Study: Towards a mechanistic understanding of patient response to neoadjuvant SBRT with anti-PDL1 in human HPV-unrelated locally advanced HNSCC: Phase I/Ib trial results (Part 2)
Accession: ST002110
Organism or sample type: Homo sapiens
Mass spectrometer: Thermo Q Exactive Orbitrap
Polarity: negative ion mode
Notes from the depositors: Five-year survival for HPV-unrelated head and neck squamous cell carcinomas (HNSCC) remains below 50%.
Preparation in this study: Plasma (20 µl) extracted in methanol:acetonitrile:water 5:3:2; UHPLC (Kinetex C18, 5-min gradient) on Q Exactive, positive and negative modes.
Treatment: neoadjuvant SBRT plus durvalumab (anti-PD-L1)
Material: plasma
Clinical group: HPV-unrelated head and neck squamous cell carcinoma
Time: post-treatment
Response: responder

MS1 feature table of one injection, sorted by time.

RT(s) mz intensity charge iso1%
104 241.108 3.8e4 - -
104 100.932 3.5e4 - -
104 273.134 3.4e4 - -
104 104.024 3.2e4 - -
104 285.134 2.9e4 - -
104 215.092 2.8e4 - -
104 181.086 2.5e4 - -
104 156.066 2.5e4 - -
104 175.096 2.4e4 - -
104 138.030 2.3e4 - -
104 111.055 2.3e4 - -
104 113.059 2.1e4 - -
104 164.034 2.1e4 - -
104 67.029 2.1e4 - -
104 259.119 1.9e4 - -
104 142.065 1.7e5 - -
104 262.620 1.6e5 2 30
104 143.070 1.5e5 - -
104 539.250 1.4e5 1 31
104 190.948 1.3e5 - -
104 345.155 1.3e5 - -
104 186.055 1.1e5 - -
104 624.339 9.7e4 - -
104 218.996 5.5e4 - -
104 343.223 3.3e4 - -
104 215.009 3.0e4 - -
104 253.108 2.9e4 - -
105 279.614 1.6e5 - -
105 155.070 1.3e5 - -
105 385.169 1.2e5 1 21
105 525.270 4.2e4 - -
105 194.988 1.7e4 - -
105 389.182 1.6e4 - -
105 112.014 1.5e4 - -
105 188.006 1.7e5 - -
105 158.118 1.5e5 - -
105 309.101 8.9e4 - -
105 481.244 8.7e4 - -
105 283.028 7.0e4 - -
105 258.171 6.2e4 - -
105 511.255 5.8e4 - -
105 151.050 5.0e4 - -
105 329.160 3.9e4 - -
105 92.973 3.5e4 - -
105 294.812 3.1e4 - -
105 123.044 2.9e4 - -
105 299.150 2.6e4 - -
105 127.075 2.5e4 - -
105 391.197 2.4e4 - -
105 141.054 2.4e4 - -
105 167.020 1.8e4 - -
105 193.072 1.6e4 - -
105 162.019 1.6e4 - -
105 158.955 1.5e4 - -
106 200.128 1.8e5 - -
106 192.082 1.4e5 - -
106 143.107 1.4e5 - -
106 146.960 1.1e5 - -
106 282.991 1.1e5 - -
106 123.055 1.1e5 - -
106 280.993 1.0e5 - -
106 415.197 9.4e4 - -
106 119.049 9.1e4 - -
106 255.233 8.8e4 - -
106 153.091 6.8e4 - -
106 171.138 6.4e4 - -
106 387.185 6.2e4 - -
106 197.081 5.7e4 - -
106 413.164 5.7e4 - -
106 513.271 5.0e4 - -
106 273.007 4.7e4 - -
106 117.054 4.5e4 - -
106 283.119 4.4e4 - -
106 377.161 4.4e4 - -
106 165.055 3.2e4 - -
106 227.041 3.1e4 - -
106 346.993 3.0e4 - -
106 122.023 2.5e4 - -
106 185.154 2.4e4 - -
106 192.926 2.4e4 - -
106 227.201 2.3e4 - -
106 141.066 2.2e4 - -
106 113.988 2.1e4 - -
106 108.044 1.5e4 - -
106 331.176 1.5e5 - -
106 259.155 1.3e5 - -
106 158.978 1.2e5 - -
106 242.997 1.2e5 - -
106 148.039 9.4e4 - -
106 186.113 9.2e4 - -
106 271.155 8.2e4 - -
106 515.286 5.3e4 - -
106 227.092 4.6e4 - -
106 269.140 4.1e4 - -
106 941.137 3.8e4 - -
106 242.943 3.2e4 - -
106 155.107 2.6e4 - -
106 127.039 2.6e4 - -
106 207.941 2.4e4 - -
106 212.128 2.4e4 - -
